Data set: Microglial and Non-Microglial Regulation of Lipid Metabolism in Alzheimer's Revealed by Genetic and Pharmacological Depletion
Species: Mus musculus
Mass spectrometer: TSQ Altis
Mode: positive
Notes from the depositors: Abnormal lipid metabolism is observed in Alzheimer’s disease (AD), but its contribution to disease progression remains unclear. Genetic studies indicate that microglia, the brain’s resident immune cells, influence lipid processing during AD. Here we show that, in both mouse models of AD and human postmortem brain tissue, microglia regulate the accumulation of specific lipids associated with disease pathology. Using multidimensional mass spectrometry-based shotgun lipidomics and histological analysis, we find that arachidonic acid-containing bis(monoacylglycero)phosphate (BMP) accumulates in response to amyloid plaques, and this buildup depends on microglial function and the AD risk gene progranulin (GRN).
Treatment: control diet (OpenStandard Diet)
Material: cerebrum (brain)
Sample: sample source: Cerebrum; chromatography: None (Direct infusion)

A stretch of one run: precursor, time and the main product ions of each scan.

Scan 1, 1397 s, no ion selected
691.7818 -> 87 / 692.6262 -> 564 / 693.5165 -> 168 / 720.5835 -> 88 / 770.6701 -> 96 / 775.7460 -> 103 / 788.7494 -> 229 / 791.6151 -> 121 / 804.6057 -> 78 / 808.8992 -> 153 / 816.7882 -> 999 / 817.3786 -> 85 / 818.7943 -> 325 / 833.7917 -> 220 / 834.9063 -> 247 / 836.1567 -> 82 / 847.8206 -> 85 / 899.4170 -> 157

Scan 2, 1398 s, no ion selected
612.9167 -> 164 / 678.8333 -> 162 / 692.5459 -> 752 / 750.8244 -> 318 / 767.5005 -> 123 / 782.7537 -> 124 / 791.6667 -> 197 / 806.7674 -> 933 / 808.7565 -> 129 / 816.6974 -> 999 / 817.7713 -> 495 / 818.7415 -> 736 / 820.7296 -> 282 / 832.5700 -> 139 / 834.7148 -> 186 / 835.6926 -> 216 / 836.7147 -> 358 / 861.8248 -> 243

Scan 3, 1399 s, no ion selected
692.5408 -> 999 / 693.5601 -> 172 / 738.6667 -> 68 / 750.7704 -> 324 / 761.7500 -> 68 / 773.7500 -> 87 / 788.8478 -> 226 / 805.0847 -> 90 / 807.6091 -> 122 / 814.6196 -> 82 / 815.6789 -> 121 / 816.8350 -> 764 / 817.7845 -> 269 / 818.7576 -> 487 / 819.7247 -> 291 / 820.7885 -> 193 / 835.8076 -> 144 / 836.4701 -> 118

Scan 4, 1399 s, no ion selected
692.6397 -> 423 / 693.6798 -> 444 / 787.6667 -> 132 / 790.4304 -> 185 / 791.7817 -> 168 / 792.6260 -> 233 / 802.5015 -> 132 / 806.6937 -> 271 / 807.6451 -> 268 / 816.8632 -> 999 / 817.8344 -> 136 / 818.8235 -> 406 / 819.8032 -> 266 / 820.9004 -> 164 / 821.8334 -> 143 / 822.8627 -> 303 / 832.5769 -> 145 / 834.9201 -> 169

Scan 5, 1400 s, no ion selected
639.5859 -> 735 / 689.3347 -> 177 / 692.6529 -> 999 / 749.6885 -> 240 / 750.7005 -> 298 / 760.6325 -> 267 / 767.6820 -> 343 / 791.4932 -> 275 / 806.8534 -> 523 / 807.8438 -> 185 / 816.2928 -> 396 / 816.9106 -> 744 / 817.8654 -> 774 / 818.7957 -> 605 / 819.8677 -> 378 / 832.6372 -> 740 / 834.8911 -> 323 / 835.9095 -> 532

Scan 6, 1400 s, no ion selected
692.5914 -> 760 / 693.2921 -> 194 / 693.8292 -> 355 / 790.6189 -> 348 / 795.5194 -> 134 / 804.8250 -> 427 / 806.6658 -> 204 / 808.7827 -> 110 / 814.6961 -> 130 / 816.7336 -> 999 / 817.7010 -> 634 / 818.8659 -> 121 / 820.7685 -> 127 / 822.9192 -> 142 / 832.9589 -> 163 / 833.5388 -> 171 / 834.6418 -> 472 / 835.6246 -> 163

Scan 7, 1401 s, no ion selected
692.5615 -> 704 / 693.6246 -> 177 / 694.4378 -> 214 / 790.5775 -> 260 / 804.9827 -> 156 / 805.7532 -> 172 / 806.9096 -> 210 / 807.7872 -> 152 / 808.8880 -> 328 / 815.8447 -> 162 / 816.7294 -> 999 / 817.7440 -> 272 / 818.7155 -> 724 / 820.7752 -> 180 / 822.6835 -> 245 / 831.8363 -> 186 / 832.7244 -> 413 / 834.7974 -> 152

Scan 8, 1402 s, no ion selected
692.6074 -> 999 / 693.8719 -> 174 / 694.6965 -> 132 / 751.7162 -> 198 / 773.7884 -> 186 / 776.8361 -> 310 / 778.6816 -> 277 / 784.5843 -> 211 / 788.5588 -> 145 / 790.5945 -> 270 / 806.8439 -> 220 / 815.6765 -> 213 / 816.7145 -> 322 / 817.8218 -> 653 / 821.1119 -> 385 / 833.8834 -> 176 / 834.6088 -> 319 / 836.9875 -> 139

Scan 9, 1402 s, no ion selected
692.6356 -> 872 / 693.5330 -> 309 / 694.6321 -> 312 / 790.9003 -> 170 / 804.7214 -> 284 / 806.6063 -> 375 / 807.8651 -> 203 / 815.8521 -> 226 / 816.7200 -> 999 / 817.7494 -> 782 / 818.9202 -> 730 / 821.6899 -> 316 / 832.6942 -> 204 / 834.7378 -> 195 / 835.8769 -> 466 / 838.0008 -> 169 / 842.7327 -> 245 / 845.5833 -> 195

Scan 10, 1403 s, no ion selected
626.5046 -> 104 / 687.5835 -> 94 / 692.5751 -> 682 / 693.7108 -> 430 / 749.6704 -> 121 / 795.0833 -> 102 / 806.8424 -> 323 / 807.9167 -> 117 / 816.6524 -> 999 / 817.8476 -> 108 / 818.3529 -> 128 / 818.9167 -> 112 / 819.7050 -> 280 / 821.0211 -> 178 / 822.0493 -> 159 / 834.7118 -> 326 / 836.8062 -> 245 / 892.7500 -> 103

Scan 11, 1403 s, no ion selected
687.7512 -> 131 / 692.6639 -> 690 / 693.6721 -> 320 / 751.5864 -> 136 / 775.4224 -> 107 / 806.6481 -> 472 / 807.7640 -> 521 / 815.6874 -> 243 / 816.7406 -> 999 / 817.7949 -> 178 / 818.8931 -> 525 / 819.6313 -> 202 / 821.6927 -> 359 / 832.0786 -> 195 / 832.7708 -> 497 / 833.6695 -> 242 / 834.6797 -> 256 / 842.6671 -> 120

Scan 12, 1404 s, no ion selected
692.5804 -> 697 / 735.8133 -> 197 / 791.1157 -> 680 / 791.7500 -> 138 / 795.6865 -> 115 / 802.9228 -> 119 / 804.8333 -> 166 / 805.7767 -> 125 / 806.8525 -> 370 / 807.8670 -> 108 / 816.8506 -> 999 / 817.7913 -> 292 / 818.6047 -> 370 / 819.7354 -> 218 / 832.7274 -> 187 / 834.7252 -> 183 / 847.5011 -> 277 / 892.5833 -> 170

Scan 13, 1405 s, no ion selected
692.5154 -> 774 / 693.4897 -> 575 / 711.5000 -> 133 / 750.7816 -> 142 / 790.8888 -> 204 / 802.7754 -> 204 / 805.7638 -> 168 / 806.8376 -> 338 / 807.7072 -> 356 / 809.5840 -> 285 / 814.9352 -> 139 / 816.6962 -> 999 / 817.8010 -> 418 / 819.8405 -> 260 / 820.8867 -> 125 / 821.8918 -> 154 / 832.9124 -> 165 / 835.6285 -> 168

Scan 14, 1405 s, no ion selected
691.4322 -> 550 / 692.5317 -> 850 / 693.5688 -> 360 / 775.4251 -> 196 / 779.7500 -> 214 / 780.5085 -> 419 / 788.7977 -> 565 / 793.4167 -> 206 / 806.8947 -> 773 / 808.5013 -> 376 / 809.9488 -> 617 / 816.6593 -> 999 / 817.6809 -> 684 / 818.8315 -> 392 / 819.5694 -> 260 / 830.9151 -> 430 / 832.7899 -> 809 / 834.8871 -> 622

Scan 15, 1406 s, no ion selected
659.3370 -> 162 / 692.6171 -> 999 / 767.6492 -> 193 / 777.7500 -> 104 / 780.6681 -> 157 / 804.6084 -> 449 / 806.7245 -> 644 / 814.7357 -> 310 / 815.6400 -> 273 / 816.6227 -> 556 / 817.7157 -> 370 / 818.6870 -> 250 / 819.7584 -> 518 / 821.9171 -> 111 / 832.6370 -> 321 / 834.8213 -> 202 / 853.8346 -> 123 / 862.0000 -> 179

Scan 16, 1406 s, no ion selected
675.4045 -> 239 / 692.6866 -> 648 / 693.4318 -> 264 / 795.8178 -> 314 / 806.6697 -> 999 / 814.7560 -> 203 / 816.3213 -> 346 / 816.9077 -> 313 / 817.6149 -> 437 / 818.4172 -> 205 / 818.9197 -> 331 / 819.6251 -> 621 / 820.8590 -> 319 / 831.0704 -> 293 / 833.9153 -> 179 / 834.8265 -> 722 / 835.6608 -> 391 / 864.9183 -> 201

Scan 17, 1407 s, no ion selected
686.6694 -> 156 / 692.5806 -> 515 / 693.4009 -> 384 / 694.5001 -> 248 / 774.0839 -> 164 / 790.8314 -> 144 / 791.6450 -> 184 / 795.8688 -> 229 / 806.8157 -> 290 / 808.8270 -> 150 / 816.7469 -> 999 / 817.7142 -> 293 / 818.8472 -> 313 / 819.7574 -> 337 / 832.7322 -> 228 / 833.7717 -> 126 / 834.8806 -> 198 / 835.9263 -> 170

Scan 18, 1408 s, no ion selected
665.3346 -> 225 / 692.4537 -> 999 / 693.6470 -> 310 / 735.8618 -> 372 / 745.2503 -> 260 / 750.7828 -> 355 / 751.6212 -> 243 / 795.7508 -> 229 / 804.9182 -> 214 / 806.8228 -> 318 / 807.8898 -> 619 / 816.7355 -> 652 / 817.8347 -> 490 / 818.6277 -> 583 / 820.9415 -> 222 / 832.8840 -> 320 / 834.7272 -> 429 / 836.5833 -> 179

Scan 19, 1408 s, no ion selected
691.7291 -> 87 / 692.6551 -> 582 / 693.5068 -> 206 / 750.4600 -> 195 / 790.7500 -> 92 / 806.4483 -> 225 / 807.2755 -> 275 / 807.8802 -> 104 / 816.7061 -> 999 / 817.7762 -> 485 / 818.7172 -> 139 / 819.7231 -> 143 / 820.7752 -> 122 / 821.8676 -> 133 / 830.8152 -> 190 / 832.8169 -> 331 / 833.8607 -> 269 / 834.9128 -> 117

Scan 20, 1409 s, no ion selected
692.6078 -> 999 / 693.8070 -> 308 / 694.5551 -> 118 / 778.6978 -> 242 / 787.6670 -> 107 / 790.6518 -> 161 / 791.5414 -> 133 / 804.6774 -> 123 / 806.8128 -> 359 / 807.6868 -> 214 / 815.7896 -> 107 / 816.6325 -> 685 / 817.7330 -> 503 / 819.3661 -> 381 / 820.7245 -> 171 / 833.9124 -> 135 / 834.8432 -> 119 / 835.6527 -> 206

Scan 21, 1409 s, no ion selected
692.5269 -> 427 / 693.5492 -> 410 / 776.0014 -> 180 / 794.7958 -> 139 / 805.7617 -> 263 / 806.6807 -> 856 / 807.6235 -> 142 / 809.7505 -> 186 / 815.5283 -> 140 / 816.7364 -> 999 / 817.7499 -> 201 / 820.7536 -> 377 / 821.7875 -> 198 / 822.9594 -> 175 / 828.9179 -> 210 / 832.8174 -> 175 / 833.7014 -> 276 / 861.9182 -> 138

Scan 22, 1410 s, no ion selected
611.5853 -> 186 / 692.6062 -> 738 / 693.6119 -> 151 / 734.8385 -> 204 / 764.0833 -> 119 / 775.5148 -> 205 / 790.8359 -> 237 / 791.6607 -> 232 / 803.7518 -> 175 / 806.7337 -> 332 / 807.5222 -> 283 / 815.6187 -> 159 / 816.6843 -> 999 / 817.3333 -> 125 / 817.8885 -> 515 / 819.9167 -> 202 / 832.6697 -> 169 / 834.6091 -> 388

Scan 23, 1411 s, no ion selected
640.3333 -> 236 / 691.6826 -> 335 / 692.6266 -> 999 / 693.6285 -> 409 / 789.0847 -> 222 / 790.8007 -> 341 / 805.8517 -> 316 / 806.9444 -> 729 / 807.7621 -> 301 / 815.6172 -> 213 / 816.6745 -> 799 / 817.7681 -> 640 / 818.7711 -> 576 / 820.7828 -> 313 / 832.8567 -> 380 / 833.5643 -> 213 / 834.9048 -> 643 / 859.6678 -> 279

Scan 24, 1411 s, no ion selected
632.0071 -> 192 / 638.9167 -> 177 / 689.7500 -> 251 / 691.9172 -> 428 / 692.5473 -> 778 / 721.7502 -> 189 / 733.7584 -> 176 / 775.7341 -> 269 / 788.9083 -> 246 / 791.9559 -> 669 / 802.9172 -> 221 / 806.6186 -> 696 / 816.7488 -> 999 / 817.9069 -> 378 / 819.8347 -> 165 / 820.7806 -> 362 / 832.8713 -> 546 / 834.8355 -> 436

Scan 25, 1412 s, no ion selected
692.6863 -> 529 / 693.7319 -> 495 / 756.5849 -> 163 / 778.7573 -> 170 / 790.7542 -> 153 / 795.4982 -> 190 / 804.5773 -> 354 / 806.7490 -> 313 / 810.9169 -> 200 / 816.6086 -> 999 / 817.7795 -> 409 / 818.8412 -> 167 / 819.6329 -> 568 / 820.7590 -> 403 / 830.8803 -> 163 / 831.8452 -> 178 / 832.7233 -> 345 / 833.5934 -> 172

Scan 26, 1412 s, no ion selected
654.3354 -> 135 / 692.5607 -> 456 / 693.7723 -> 118 / 750.7528 -> 111 / 751.8475 -> 117 / 767.6176 -> 122 / 806.7955 -> 118 / 807.8069 -> 106 / 816.7535 -> 999 / 817.7354 -> 439 / 818.8854 -> 129 / 819.6846 -> 182 / 820.8043 -> 135 / 832.9195 -> 132 / 833.7587 -> 121 / 834.7409 -> 263 / 836.9214 -> 200 / 851.9215 -> 141

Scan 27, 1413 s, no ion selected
691.5383 -> 96 / 692.5955 -> 999 / 693.6429 -> 237 / 735.5842 -> 101 / 791.0176 -> 124 / 791.7886 -> 482 / 803.0014 -> 173 / 806.4283 -> 125 / 808.6794 -> 214 / 815.8282 -> 101 / 816.6727 -> 709 / 817.6960 -> 374 / 818.9053 -> 216 / 819.6694 -> 488 / 820.7064 -> 245 / 832.6243 -> 325 / 834.4520 -> 111 / 836.0059 -> 183

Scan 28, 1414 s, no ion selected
692.6434 -> 999 / 693.6577 -> 189 / 694.9167 -> 176 / 721.8370 -> 260 / 745.3815 -> 187 / 749.6619 -> 335 / 763.5850 -> 187 / 807.6669 -> 417 / 815.8851 -> 165 / 816.8114 -> 561 / 818.8278 -> 290 / 819.4661 -> 187 / 820.1545 -> 287 / 820.9279 -> 300 / 832.5406 -> 420 / 833.8047 -> 223 / 834.7953 -> 542 / 835.8217 -> 270

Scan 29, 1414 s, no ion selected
692.5706 -> 999 / 693.6751 -> 554 / 706.5040 -> 151 / 749.7958 -> 166 / 791.1169 -> 380 / 804.0000 -> 198 / 804.7975 -> 404 / 806.7814 -> 562 / 807.8068 -> 440 / 816.7327 -> 876 / 817.9315 -> 175 / 818.8492 -> 417 / 820.8947 -> 125 / 832.8207 -> 257 / 834.8543 -> 471 / 835.6920 -> 229 / 837.8336 -> 246 / 876.8333 -> 183

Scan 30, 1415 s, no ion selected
692.5822 -> 947 / 693.4769 -> 389 / 701.7519 -> 131 / 734.3340 -> 153 / 751.8671 -> 189 / 792.0156 -> 306 / 804.7825 -> 315 / 806.7972 -> 455 / 807.8242 -> 400 / 810.0010 -> 161 / 816.7881 -> 999 / 817.9359 -> 284 / 832.8160 -> 498 / 833.8297 -> 290 / 834.8124 -> 579 / 835.8165 -> 203 / 851.8383 -> 248 / 853.5046 -> 148

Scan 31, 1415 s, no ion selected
692.6451 -> 446 / 693.3622 -> 521 / 694.7878 -> 170 / 791.0505 -> 329 / 796.5847 -> 243 / 806.7366 -> 231 / 807.9593 -> 160 / 808.5190 -> 184 / 816.7160 -> 999 / 817.6629 -> 341 / 819.8149 -> 451 / 832.6946 -> 232 / 833.8445 -> 336 / 834.6699 -> 272 / 835.7868 -> 158 / 836.8339 -> 164 / 837.6667 -> 154 / 861.0836 -> 141

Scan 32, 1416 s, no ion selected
655.2507 -> 125 / 692.6551 -> 999 / 693.6418 -> 195 / 707.5039 -> 274 / 719.8128 -> 174 / 750.6552 -> 320 / 777.9086 -> 183 / 806.8838 -> 243 / 815.7144 -> 119 / 816.6810 -> 487 / 817.7722 -> 215 / 818.7693 -> 278 / 819.9429 -> 193 / 820.5565 -> 255 / 832.6468 -> 637 / 833.6371 -> 216 / 834.6652 -> 264 / 859.8333 -> 130

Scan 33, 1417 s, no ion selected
692.5391 -> 449 / 693.6359 -> 441 / 694.5073 -> 528 / 749.6622 -> 715 / 750.6171 -> 212 / 788.6594 -> 284 / 790.9534 -> 249 / 795.8362 -> 159 / 804.6910 -> 608 / 805.9481 -> 566 / 807.7538 -> 288 / 815.7283 -> 208 / 816.6557 -> 999 / 817.5195 -> 445 / 818.5464 -> 489 / 832.6953 -> 177 / 834.7300 -> 417 / 835.9586 -> 160

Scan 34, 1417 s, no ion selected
691.4964 -> 153 / 692.5974 -> 369 / 693.7640 -> 384 / 746.6693 -> 161 / 749.5829 -> 165 / 773.6396 -> 211 / 790.7693 -> 132 / 792.9167 -> 136 / 799.7523 -> 201 / 804.8565 -> 119 / 805.8607 -> 438 / 806.8018 -> 483 / 816.7620 -> 999 / 817.6011 -> 446 / 820.6036 -> 158 / 832.5614 -> 117 / 834.8518 -> 230 / 860.9179 -> 154

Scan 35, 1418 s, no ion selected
691.5056 -> 201 / 692.7538 -> 370 / 693.5902 -> 340 / 723.5012 -> 147 / 735.6068 -> 118 / 775.5851 -> 142 / 788.3873 -> 130 / 795.5891 -> 120 / 798.9186 -> 354 / 804.9167 -> 178 / 806.6231 -> 175 / 816.7388 -> 999 / 817.7169 -> 287 / 818.6821 -> 399 / 820.9352 -> 220 / 821.9794 -> 167 / 833.7365 -> 115 / 834.7944 -> 226

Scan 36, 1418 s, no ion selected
692.5704 -> 999 / 693.7094 -> 361 / 694.6606 -> 676 / 733.6667 -> 288 / 738.7578 -> 218 / 750.7249 -> 471 / 751.6609 -> 250 / 773.5000 -> 230 / 788.9172 -> 293 / 802.6641 -> 242 / 804.7643 -> 514 / 806.8641 -> 567 / 816.6273 -> 792 / 817.6940 -> 438 / 819.6823 -> 282 / 832.6917 -> 465 / 834.5052 -> 653 / 862.0858 -> 259

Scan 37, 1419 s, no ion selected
638.6667 -> 212 / 692.5799 -> 999 / 693.6611 -> 185 / 719.4167 -> 125 / 721.7500 -> 131 / 723.7518 -> 231 / 787.4509 -> 255 / 797.9182 -> 237 / 803.9170 -> 367 / 806.7083 -> 366 / 816.8149 -> 492 / 817.6505 -> 745 / 818.7581 -> 466 / 820.7158 -> 286 / 821.7040 -> 481 / 830.7130 -> 205 / 833.7874 -> 201 / 834.9888 -> 139

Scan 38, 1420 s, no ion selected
642.4202 -> 174 / 664.2523 -> 135 / 692.6542 -> 966 / 693.7773 -> 242 / 720.9171 -> 132 / 749.6703 -> 273 / 778.7795 -> 161 / 804.7902 -> 131 / 805.3333 -> 126 / 806.7593 -> 188 / 815.9167 -> 145 / 816.7080 -> 999 / 817.7016 -> 297 / 818.8123 -> 512 / 819.9633 -> 163 / 820.7406 -> 339 / 832.8596 -> 187 / 834.8202 -> 594

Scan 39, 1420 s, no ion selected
692.6540 -> 898 / 693.4444 -> 324 / 694.7932 -> 398 / 775.5020 -> 411 / 778.3964 -> 268 / 790.5904 -> 288 / 804.6929 -> 699 / 806.7315 -> 570 / 808.8333 -> 283 / 816.7010 -> 999 / 817.4360 -> 250 / 818.7841 -> 416 / 819.8246 -> 320 / 820.9515 -> 252 / 832.8958 -> 276 / 833.8344 -> 662 / 835.5602 -> 318 / 860.8340 -> 491

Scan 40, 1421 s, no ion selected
681.0970 -> 318 / 692.5836 -> 789 / 693.6751 -> 475 / 694.8333 -> 186 / 789.8333 -> 139 / 790.9182 -> 149 / 794.9193 -> 211 / 806.8118 -> 163 / 807.6033 -> 353 / 816.6630 -> 999 / 817.6918 -> 340 / 818.5449 -> 465 / 820.0637 -> 145 / 820.7504 -> 230 / 834.9174 -> 246 / 835.7385 -> 266 / 845.9167 -> 155 / 863.4167 -> 152

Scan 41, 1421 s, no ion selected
692.7177 -> 853 / 693.5311 -> 143 / 694.6114 -> 191 / 734.7064 -> 185 / 776.5835 -> 103 / 790.7274 -> 195 / 806.7198 -> 999 / 807.9609 -> 180 / 816.8233 -> 858 / 817.8271 -> 527 / 818.8864 -> 501 / 819.7550 -> 230 / 820.5786 -> 276 / 830.8143 -> 170 / 832.6931 -> 184 / 834.7424 -> 400 / 835.9842 -> 357 / 837.7500 -> 320

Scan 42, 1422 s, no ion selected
692.6145 -> 684 / 696.6669 -> 359 / 751.7510 -> 276 / 773.0002 -> 223 / 779.5000 -> 206 / 795.5840 -> 267 / 804.3777 -> 492 / 805.7452 -> 303 / 816.7999 -> 999 / 817.8645 -> 259 / 818.7502 -> 688 / 819.7170 -> 203 / 820.5428 -> 775 / 828.7521 -> 225 / 832.6124 -> 800 / 833.8277 -> 301 / 834.8546 -> 516 / 835.9542 -> 299

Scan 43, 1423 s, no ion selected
646.0010 -> 303 / 692.6840 -> 848 / 693.5290 -> 216 / 734.7509 -> 187 / 787.8648 -> 204 / 789.6116 -> 419 / 791.2611 -> 237 / 802.7390 -> 401 / 804.7775 -> 267 / 806.6779 -> 232 / 808.8865 -> 305 / 816.6725 -> 999 / 818.8762 -> 551 / 819.6791 -> 254 / 820.7693 -> 233 / 822.9518 -> 185 / 831.1412 -> 281 / 835.0353 -> 259

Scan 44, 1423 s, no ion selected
692.4649 -> 235 / 693.7885 -> 240 / 749.7357 -> 118 / 779.6669 -> 86 / 789.3337 -> 84 / 792.0649 -> 119 / 804.7665 -> 191 / 806.4820 -> 306 / 810.9175 -> 89 / 816.7405 -> 999 / 817.7196 -> 240 / 818.8019 -> 252 / 819.8998 -> 195 / 820.6901 -> 156 / 832.7534 -> 81 / 834.9819 -> 119 / 835.9812 -> 105 / 847.7460 -> 117

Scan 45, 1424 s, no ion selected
659.3334 -> 387 / 692.6157 -> 998 / 693.6479 -> 776 / 694.8352 -> 450 / 717.0000 -> 246 / 752.3683 -> 289 / 791.1255 -> 495 / 795.5477 -> 358 / 804.7525 -> 305 / 806.6661 -> 712 / 816.6824 -> 683 / 817.9435 -> 754 / 819.4283 -> 999 / 830.8523 -> 265 / 831.8143 -> 512 / 832.7854 -> 510 / 834.8810 -> 324 / 835.9484 -> 247

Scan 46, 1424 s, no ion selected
682.3343 -> 224 / 692.5122 -> 999 / 693.2708 -> 216 / 694.7184 -> 180 / 734.6561 -> 220 / 750.6448 -> 196 / 762.9171 -> 181 / 806.6825 -> 508 / 807.8728 -> 157 / 814.7500 -> 192 / 816.6215 -> 662 / 817.7819 -> 403 / 818.8085 -> 166 / 819.7436 -> 276 / 820.8789 -> 309 / 822.5653 -> 205 / 830.9578 -> 587 / 832.8363 -> 265

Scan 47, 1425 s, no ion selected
651.5029 -> 111 / 692.5258 -> 602 / 706.3333 -> 78 / 731.2502 -> 85 / 734.4177 -> 146 / 750.5009 -> 114 / 752.6667 -> 77 / 790.0623 -> 94 / 804.6285 -> 87 / 806.9183 -> 134 / 816.6865 -> 999 / 817.7830 -> 329 / 818.8012 -> 159 / 820.7116 -> 200 / 832.6782 -> 237 / 834.8225 -> 171 / 869.0000 -> 87 / 886.0040 -> 90

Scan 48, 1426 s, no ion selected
692.4756 -> 999 / 693.6485 -> 259 / 747.7532 -> 140 / 750.5563 -> 183 / 776.7411 -> 139 / 777.6997 -> 177 / 789.7634 -> 140 / 791.0206 -> 129 / 804.7090 -> 148 / 805.6247 -> 211 / 807.4568 -> 291 / 815.9180 -> 237 / 816.7454 -> 580 / 817.8710 -> 295 / 818.7841 -> 251 / 820.9286 -> 289 / 833.7098 -> 182 / 835.0060 -> 181

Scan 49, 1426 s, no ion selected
692.6647 -> 309 / 693.7476 -> 182 / 749.6225 -> 92 / 802.8667 -> 138 / 804.6664 -> 280 / 805.6676 -> 92 / 806.9490 -> 237 / 807.8901 -> 219 / 808.8499 -> 341 / 815.5007 -> 176 / 816.6538 -> 999 / 817.6340 -> 174 / 819.8109 -> 220 / 821.7500 -> 101 / 832.7639 -> 94 / 834.6024 -> 193 / 835.5945 -> 224 / 847.0020 -> 165

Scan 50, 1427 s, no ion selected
692.6498 -> 512 / 693.5822 -> 420 / 762.5367 -> 207 / 791.0041 -> 173 / 792.4920 -> 170 / 806.5523 -> 560 / 816.7069 -> 999 / 817.7481 -> 433 / 818.4814 -> 214 / 819.1694 -> 321 / 819.8680 -> 485 / 820.9189 -> 137 / 821.5994 -> 218 / 830.6671 -> 149 / 832.7451 -> 455 / 833.8774 -> 179 / 834.8424 -> 364 / 861.5090 -> 179

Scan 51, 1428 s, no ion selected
692.6475 -> 251 / 749.8652 -> 344 / 767.8586 -> 277 / 768.8348 -> 275 / 776.6680 -> 283 / 781.5879 -> 238 / 788.6254 -> 480 / 790.0024 -> 676 / 802.7515 -> 239 / 804.0130 -> 287 / 804.6733 -> 509 / 806.7302 -> 756 / 816.7137 -> 999 / 817.8502 -> 591 / 819.0884 -> 643 / 832.6655 -> 554 / 834.7894 -> 294 / 835.7404 -> 434

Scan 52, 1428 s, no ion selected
691.6931 -> 254 / 692.6749 -> 999 / 752.6705 -> 156 / 778.6429 -> 236 / 791.7786 -> 480 / 804.7795 -> 676 / 805.8359 -> 165 / 806.6436 -> 963 / 807.8044 -> 146 / 814.7423 -> 168 / 816.7078 -> 926 / 817.6308 -> 320 / 818.6629 -> 798 / 820.0122 -> 270 / 830.6678 -> 215 / 833.8661 -> 349 / 834.5118 -> 555 / 835.6801 -> 133

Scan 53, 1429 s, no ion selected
618.4167 -> 121 / 692.6551 -> 201 / 693.6061 -> 320 / 696.6667 -> 182 / 749.8388 -> 158 / 750.5188 -> 138 / 779.7754 -> 117 / 791.4767 -> 149 / 795.6964 -> 207 / 804.7416 -> 237 / 807.7421 -> 167 / 814.5016 -> 160 / 816.6669 -> 999 / 817.8699 -> 291 / 818.8539 -> 224 / 819.8340 -> 124 / 832.6773 -> 445 / 885.8352 -> 147

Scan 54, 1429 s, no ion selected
691.8339 -> 282 / 692.5537 -> 947 / 693.4775 -> 520 / 751.9177 -> 418 / 778.9167 -> 267 / 804.6998 -> 634 / 805.5022 -> 283 / 806.6085 -> 998 / 816.6749 -> 980 / 817.7283 -> 999 / 818.7240 -> 805 / 819.8959 -> 331 / 820.8687 -> 404 / 822.9193 -> 276 / 823.9650 -> 274 / 832.7094 -> 539 / 833.5898 -> 340 / 834.8440 -> 697

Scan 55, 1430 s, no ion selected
692.5367 -> 803 / 693.5390 -> 999 / 749.5228 -> 398 / 751.4175 -> 297 / 790.7468 -> 339 / 792.3630 -> 599 / 795.7455 -> 413 / 805.4901 -> 380 / 806.7312 -> 259 / 807.7166 -> 740 / 816.9223 -> 890 / 817.7858 -> 754 / 818.5735 -> 531 / 819.7256 -> 446 / 820.7639 -> 689 / 831.3336 -> 198 / 832.6417 -> 219 / 834.8757 -> 375

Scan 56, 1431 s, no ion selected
692.5262 -> 393 / 693.6089 -> 209 / 723.6684 -> 168 / 753.0840 -> 128 / 777.6502 -> 101 / 783.6685 -> 144 / 788.9421 -> 101 / 804.8755 -> 185 / 806.7037 -> 155 / 809.6838 -> 143 / 816.6870 -> 999 / 817.4595 -> 163 / 818.9421 -> 95 / 820.9274 -> 223 / 821.9911 -> 98 / 834.8368 -> 293 / 835.6668 -> 145 / 836.9167 -> 94

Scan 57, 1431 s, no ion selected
692.5219 -> 999 / 693.5087 -> 317 / 735.8342 -> 134 / 750.8319 -> 159 / 789.4171 -> 112 / 804.5003 -> 132 / 805.7500 -> 100 / 806.8129 -> 577 / 807.7500 -> 102 / 815.9257 -> 262 / 816.5759 -> 759 / 817.6606 -> 556 / 818.8282 -> 296 / 821.2282 -> 436 / 832.7363 -> 163 / 834.8698 -> 302 / 838.0675 -> 144 / 842.7500 -> 107

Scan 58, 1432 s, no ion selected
692.5626 -> 999 / 693.6177 -> 242 / 761.8708 -> 82 / 789.7504 -> 75 / 806.8112 -> 411 / 807.7893 -> 184 / 809.6550 -> 81 / 816.5936 -> 684 / 817.2533 -> 162 / 817.8854 -> 155 / 818.8353 -> 145 / 820.0000 -> 78 / 820.6824 -> 145 / 822.8368 -> 84 / 832.8264 -> 294 / 833.9888 -> 241 / 834.8553 -> 364 / 835.7625 -> 167

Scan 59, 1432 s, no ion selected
625.1687 -> 166 / 627.5007 -> 134 / 692.5942 -> 999 / 693.4446 -> 476 / 735.8342 -> 161 / 749.3350 -> 257 / 805.2408 -> 207 / 806.7017 -> 265 / 807.7187 -> 184 / 816.6951 -> 653 / 817.4263 -> 150 / 817.9451 -> 137 / 819.0321 -> 249 / 820.9239 -> 210 / 832.7309 -> 527 / 833.9728 -> 464 / 834.8930 -> 281 / 860.9169 -> 147

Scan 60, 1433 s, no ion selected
653.8781 -> 298 / 692.5715 -> 875 / 710.6680 -> 275 / 734.8055 -> 286 / 747.1671 -> 280 / 750.6736 -> 805 / 760.9167 -> 212 / 805.5554 -> 378 / 806.5027 -> 575 / 807.0465 -> 315 / 807.8425 -> 394 / 816.8101 -> 999 / 817.6004 -> 683 / 819.8103 -> 487 / 820.9472 -> 466 / 833.0500 -> 195 / 834.8849 -> 192 / 846.6871 -> 222

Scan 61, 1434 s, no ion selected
692.6251 -> 348 / 693.6946 -> 189 / 694.5299 -> 62 / 735.0937 -> 52 / 750.5842 -> 96 / 788.6000 -> 175 / 790.7993 -> 56 / 804.8904 -> 104 / 806.7046 -> 60 / 816.6687 -> 999 / 817.7170 -> 173 / 818.6611 -> 70 / 819.8820 -> 116 / 820.7859 -> 97 / 832.3465 -> 87 / 832.9111 -> 180 / 833.9330 -> 156 / 834.8626 -> 128

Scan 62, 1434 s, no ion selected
692.6287 -> 414 / 749.7438 -> 259 / 789.7297 -> 140 / 790.8075 -> 292 / 791.6284 -> 212 / 792.8552 -> 195 / 804.5466 -> 285 / 806.6084 -> 165 / 807.9960 -> 162 / 808.8779 -> 203 / 816.7219 -> 999 / 817.6562 -> 313 / 819.7966 -> 202 / 821.0046 -> 269 / 821.8365 -> 164 / 831.7369 -> 267 / 833.6669 -> 274 / 834.7299 -> 295

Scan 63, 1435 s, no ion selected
613.2530 -> 652 / 692.4979 -> 703 / 693.7311 -> 399 / 735.9450 -> 496 / 762.8341 -> 299 / 790.7840 -> 753 / 792.5792 -> 363 / 807.9327 -> 416 / 816.7662 -> 999 / 817.8795 -> 332 / 818.7814 -> 753 / 819.6786 -> 495 / 820.7180 -> 637 / 832.5948 -> 378 / 834.0142 -> 359 / 834.7839 -> 366 / 835.7920 -> 455 / 837.0841 -> 652

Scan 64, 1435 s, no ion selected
691.6677 -> 196 / 692.6014 -> 252 / 772.8351 -> 194 / 777.9181 -> 143 / 779.7515 -> 86 / 791.5587 -> 149 / 793.0835 -> 85 / 805.8016 -> 163 / 806.7617 -> 165 / 814.8333 -> 80 / 815.6990 -> 95 / 816.7943 -> 999 / 817.6216 -> 110 / 818.5422 -> 434 / 819.6272 -> 130 / 830.7681 -> 148 / 832.7260 -> 290 / 835.7687 -> 214

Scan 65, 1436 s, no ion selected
692.5817 -> 999 / 693.6566 -> 335 / 750.5517 -> 182 / 760.7500 -> 199 / 780.7518 -> 296 / 790.6374 -> 210 / 792.7238 -> 546 / 806.7253 -> 355 / 816.7615 -> 820 / 817.8295 -> 525 / 818.9307 -> 164 / 819.8323 -> 154 / 820.9708 -> 495 / 831.7815 -> 402 / 832.7591 -> 259 / 833.6699 -> 146 / 835.7553 -> 268 / 837.5835 -> 227

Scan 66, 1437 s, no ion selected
692.5161 -> 999 / 693.5709 -> 189 / 694.8094 -> 198 / 721.8784 -> 197 / 733.5012 -> 155 / 735.5833 -> 129 / 750.6890 -> 204 / 752.7500 -> 149 / 789.7501 -> 150 / 806.7331 -> 218 / 815.8187 -> 158 / 816.6842 -> 550 / 817.8811 -> 508 / 818.7909 -> 224 / 820.0692 -> 148 / 831.8216 -> 140 / 832.6682 -> 152 / 834.7886 -> 174

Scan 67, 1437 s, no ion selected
692.6770 -> 244 / 693.6592 -> 204 / 750.7508 -> 177 / 767.5002 -> 174 / 787.5833 -> 155 / 791.7508 -> 274 / 793.0140 -> 175 / 794.9774 -> 352 / 807.2215 -> 298 / 808.7301 -> 151 / 815.9191 -> 145 / 816.7532 -> 999 / 817.8977 -> 143 / 818.6961 -> 460 / 819.8897 -> 119 / 820.6511 -> 144 / 832.8333 -> 305 / 834.7138 -> 601

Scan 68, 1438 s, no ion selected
692.8306 -> 999 / 693.6726 -> 582 / 736.8333 -> 181 / 750.6667 -> 276 / 766.7527 -> 251 / 792.8333 -> 511 / 804.7797 -> 564 / 806.7917 -> 413 / 808.0071 -> 203 / 808.8571 -> 286 / 816.6902 -> 835 / 817.8099 -> 266 / 818.9719 -> 885 / 820.9167 -> 232 / 832.6083 -> 680 / 833.8541 -> 550 / 834.7011 -> 219 / 835.7715 -> 724

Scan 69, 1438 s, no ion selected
692.5522 -> 231 / 693.5067 -> 41 / 762.5063 -> 123 / 805.8971 -> 527 / 806.8147 -> 385 / 807.8057 -> 300 / 814.7738 -> 119 / 815.8333 -> 179 / 816.6735 -> 797 / 817.9167 -> 74 / 818.7990 -> 249 / 819.7411 -> 379 / 820.9167 -> 104 / 823.6667 -> 84 / 833.0225 -> 999 / 833.8408 -> 307 / 834.5833 -> 297 / 835.6698 -> 653

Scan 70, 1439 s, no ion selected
692.5987 -> 940 / 693.4167 -> 69 / 768.6730 -> 130 / 779.9167 -> 126 / 788.7112 -> 146 / 803.5839 -> 76 / 806.6777 -> 238 / 807.7972 -> 999 / 816.0000 -> 262 / 816.8109 -> 301 / 817.7834 -> 156 / 821.0833 -> 76 / 822.5833 -> 180 / 831.0047 -> 122 / 832.7787 -> 211 / 834.8737 -> 341 / 836.0833 -> 180 / 837.8333 -> 98

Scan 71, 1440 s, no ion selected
692.5598 -> 286 / 734.7511 -> 286 / 749.9167 -> 145 / 780.6708 -> 209 / 790.9167 -> 153 / 792.7724 -> 177 / 806.7766 -> 226 / 807.9169 -> 127 / 815.6667 -> 164 / 816.8453 -> 464 / 817.8098 -> 272 / 819.6403 -> 184 / 820.4566 -> 116 / 821.7500 -> 120 / 832.9058 -> 114 / 834.0000 -> 179 / 834.7762 -> 999 / 836.7500 -> 189

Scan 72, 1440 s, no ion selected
693.4196 -> 999
